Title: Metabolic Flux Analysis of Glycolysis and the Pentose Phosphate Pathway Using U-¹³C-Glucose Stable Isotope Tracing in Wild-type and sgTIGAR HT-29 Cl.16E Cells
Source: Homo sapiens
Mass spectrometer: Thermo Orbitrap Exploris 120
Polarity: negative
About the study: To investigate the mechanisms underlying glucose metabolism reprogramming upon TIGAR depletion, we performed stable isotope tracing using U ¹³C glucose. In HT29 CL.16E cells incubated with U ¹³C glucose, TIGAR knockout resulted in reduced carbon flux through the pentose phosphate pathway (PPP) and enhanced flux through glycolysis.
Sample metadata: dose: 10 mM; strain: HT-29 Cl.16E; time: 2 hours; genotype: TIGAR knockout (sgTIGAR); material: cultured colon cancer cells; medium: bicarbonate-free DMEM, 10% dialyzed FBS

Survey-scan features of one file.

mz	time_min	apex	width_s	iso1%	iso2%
526.9127	6.57	4.4e5	4	-	-
496.4543	6.57	3.9e5	4	47	-
531.9421	6.57	3.2e5	4	18	-
507.4464	6.57	2.3e5	2	29	-
760.4195	6.57	2.0e5	2	81	-
749.4289	6.57	1.8e5	2	62	-
569.9686	6.57	1.2e6	5	29	16
217.0030	6.57	9.4e5	5	8	-
254.4701	6.57	5.0e5	5	26	-
486.9747	6.57	4.0e5	4	-	-
518.4367	6.57	2.4e5	3	-	-
757.9118	6.57	2.2e5	2	48	-
201.0255	6.58	1.7e6	5	-	-
78.9590	6.58	1.5e6	2	-	-
251.9617	6.58	1.4e6	5	20	-
111.0200	6.58	1.3e6	1	8	-
392.9034	6.58	9.2e5	5	-	-
586.9338	6.58	6.4e5	4	29	16
397.9201	6.58	3.8e5	5	-	-
252.9604	6.58	3.3e5	3	-	-
515.9281	6.58	2.7e5	3	52	-
602.9074	6.58	2.4e5	3	-	-
415.9307	6.58	2.2e5	4	-	-
542.9280	6.58	1.9e5	2	-	-
173.0091	6.59	1.2e6	1	12	-
822.0045	6.59	2.0e5	2	79	-
114.0188	6.59	1.6e6	4	-	-
811.0145	6.59	2.2e5	2	52	-
115.0222	6.60	1.4e6	2	-	-
87.0087	6.60	1.1e6	4	-	-
569.0286	6.60	3.1e5	2	-	-
157.0143	6.60	1.1e6	2	-	-
556.1300	6.60	3.6e5	3	-	-
580.0207	6.60	2.1e5	2	53	-
90.0188	6.60	1.8e5	7	-	-
175.0248	6.61	1.3e6	2	10	-
554.1232	6.61	9.2e5	3	-	-
116.0256	6.61	6.8e5	7	-	-
610.1130	6.61	4.6e5	4	-	-
120.0316	6.61	2.4e5	84	-	-
275.0173	6.61	2.3e5	3	-	-
147.0299	6.61	2.0e5	2	-	-
866.1196	6.61	2.0e5	4	71	-
114.0188	6.61	1.8e6	1	-	-
175.0158	6.61	9.7e5	2	22	-
562.0496	6.61	1.9e5	3	58	-
115.0222	6.61	1.4e6	1	-	-
168.9894	6.61	5.7e5	13	-	-
86.0328	6.61	4.6e5	6	-	-
353.0044	6.61	2.4e5	3	-	-
875.1071	6.61	2.3e5	3	58	-
864.6165	6.61	2.1e5	4	-	-
570.0303	6.61	2.0e5	3	-	-
638.1437	6.61	1.9e5	2	-	-
85.0295	6.62	6.6e5	9	-	-
560.5462	6.62	2.9e5	3	52	-
555.1264	6.62	2.4e5	3	-	-
296.5651	6.62	2.1e5	4	-	-
114.0189	6.62	1.7e6	2	-	-
203.0866	6.62	8.7e5	4	-	-
558.0376	6.62	7.7e5	3	66	-
316.0596	6.62	6.3e5	4	31	-
649.1012	6.62	5.7e5	6	-	-
197.0567	6.62	1.9e5	4	-	-
876.1083	6.62	1.8e5	4	62	-
202.0788	6.63	1.8e6	5	-	-
308.0835	6.63	5.5e5	4	-	-
637.1414	6.63	5.0e5	6	-	-
865.1174	6.63	3.2e5	3	74	-
864.1160	6.63	2.1e5	3	-	-
152.7871	6.63	2.0e5	2	-	-
711.0696	6.63	1.9e5	3	-	-
634.1300	6.63	1.6e6	6	-	-
254.0783	6.63	1.3e6	3	13	17
175.0159	6.63	1.2e6	3	-	-
296.0635	6.63	1.0e6	4	-	-
297.0667	6.63	4.3e5	2	-	-
179.0462	6.63	3.5e5	3	-	-
307.5716	6.63	3.0e5	2	-	-
286.0504	6.63	2.7e5	4	-	-
613.1824	6.63	2.4e5	1	-	-
288.0660	6.63	2.1e5	3	-	-
867.6258	6.63	1.8e5	3	-	-
128.0353	6.64	1.1e6	5	-	-
143.0462	6.64	7.3e5	4	-	-
636.1378	6.64	5.5e5	6	-	-
306.5684	6.64	5.3e5	3	-	-
134.0473	6.64	3.5e5	27	-	-
482.1021	6.64	3.4e5	4	-	-
131.0261	6.64	3.0e5	9	-	-
326.0429	6.64	2.5e5	3	-	-
95.0251	6.64	2.2e5	4	-	-
87.0087	6.64	1.2e6	5	-	-
201.0710	6.64	5.1e5	5	24	25
130.9986	6.64	4.6e5	6	-	-
173.0092	6.65	1.4e6	4	-	-
115.0222	6.65	1.4e6	2	-	-
197.0398	6.65	1.1e6	6	-	-
129.0194	6.65	7.1e5	6	-	-
281.0375	6.65	4.9e5	4	-	-
88.0121	6.65	4.5e5	10	-	-
89.0244	6.65	3.6e5	51	-	-
307.0801	6.65	3.4e5	4	-	-
210.0884	6.65	3.3e5	4	-	-
70.3478	6.65	3.1e5	6	-	-
130.0227	6.65	2.9e5	9	-	-
203.0822	6.65	2.7e5	4	-	-
317.0628	6.65	2.3e5	4	-	-
333.0286	6.66	7.6e5	3	34	15
112.0517	6.66	6.8e5	8	-	-
334.0264	6.66	4.3e5	2	27	-
361.9962	6.66	3.9e5	3	-	-
178.0259	6.66	1.9e5	6	-	-
667.0644	6.67	1.9e6	3	29	41
175.0159	6.67	8.8e5	2	-	-
115.0222	6.67	1.1e6	2	-	-
236.9880	6.67	3.0e5	5	-	-
671.0831	6.67	2.5e5	4	35	-
194.0297	6.68	1.8e6	1	-	-
141.0169	6.68	1.2e6	1	-	-
689.0462	6.68	2.9e5	4	28	45
655.1088	6.68	1.8e6	4	30	-
526.9252	6.68	1.9e5	4	-	-
693.0645	6.68	1.8e5	3	-	-
192.0234	6.69	1.1e6	2	-	-
657.1168	6.69	5.5e5	3	-	-
442.0171	6.69	1.7e6	4	14	-
677.0904	6.69	8.3e5	4	29	29
189.0404	6.69	3.1e5	1	-	-
447.0339	6.70	6.3e5	4	28	-
201.0255	6.70	6.2e5	47	-	-
135.0210	6.70	5.4e5	8	-	-
463.9990	6.70	2.4e5	4	12	-
189.0405	6.71	5.4e5	3	9	-
194.9058	6.72	1.7e6	2	-	-
141.0170	6.72	1.6e6	2	-	-
141.0170	6.73	1.8e6	2	-	-
146.9660	6.74	8.5e5	4	-	-
272.8832	6.74	3.3e5	5	-	-
194.9058	6.75	1.9e6	2	-	-
116.9286	6.75	7.8e5	4	-	-
134.8947	6.76	4.2e5	8	-	-
113.0155	6.76	1.0e6	1	-	-
452.0825	6.77	1.6e6	4	15	3
173.0091	6.77	4.3e5	1	-	-
196.0365	6.77	1.2e6	1	-	-
194.0298	6.77	8.8e5	1	-	-
197.0398	6.77	4.4e5	1	-	-
474.0644	6.77	3.6e5	4	-	-
236.9880	6.77	2.5e5	4	-	-
85.0295	6.78	3.0e5	2	-	-
116.0255	6.78	2.9e5	2	-	-
312.9497	6.78	6.7e5	4	7	-
87.0087	6.78	5.1e5	4	-	-
114.0189	6.79	8.0e5	4	-	-
116.9286	6.79	7.3e5	2	-	-
175.0159	6.79	5.3e5	4	-	-
602.0127	6.79	3.1e5	5	29	-
295.9845	6.79	3.1e5	4	-	-
129.0194	6.79	3.0e5	4	-	-
612.0459	6.79	2.7e5	4	14	-
88.9880	6.79	2.7e5	11	-	-
196.0365	6.79	1.3e6	1	-	-
584.0439	6.79	7.1e5	4	-	-
115.0222	6.79	6.0e5	4	-	-
118.0412	6.79	2.4e5	4	-	-
293.9971	6.79	1.8e5	3	-	-
590.0640	6.80	1.8e6	3	15	13
112.0122	6.80	1.7e6	3	-	-
294.9934	6.80	7.2e5	3	8	-
197.0398	6.80	5.8e5	2	-	-
297.0002	6.80	5.5e5	3	13	28
615.0102	6.80	3.4e5	3	-	-
116.0256	6.80	3.2e5	2	-	-
626.0008	6.80	3.0e5	4	-	-
88.0121	6.80	1.9e5	4	-	-
601.0091	6.80	1.7e6	4	-	-
629.0111	6.80	1.5e6	5	-	-
622.9906	6.80	1.1e6	5	20	5
173.0091	6.80	7.1e5	2	-	-
203.0866	6.80	2.8e5	4	-	-
408.0117	6.80	2.3e5	4	-	-
644.9857	6.80	2.0e5	4	-	-
85.0043	6.80	2.0e5	36	-	-
589.0604	6.80	1.9e5	4	-	-
323.0287	6.80	3.4e5	4	11	-
618.0201	6.80	2.3e5	4	17	-
634.0277	6.80	1.9e5	4	-	-
650.9930	6.81	4.7e5	5	-	-
135.0210	6.81	4.4e5	2	-	-
748.9715	6.81	1.8e5	5	-	-
168.9894	6.81	4.9e5	4	-	-
732.9960	6.81	2.3e5	5	-	-
465.9824	6.81	2.3e5	5	15	-
638.9653	6.81	1.9e5	5	-	-
644.9712	6.82	3.4e5	5	25	-
726.9735	6.82	1.9e5	4	-	-
630.0146	6.82	1.9e5	4	-	-
116.9286	6.83	9.0e5	14	-	-
195.9058	6.84	3.2e5	19	12	-
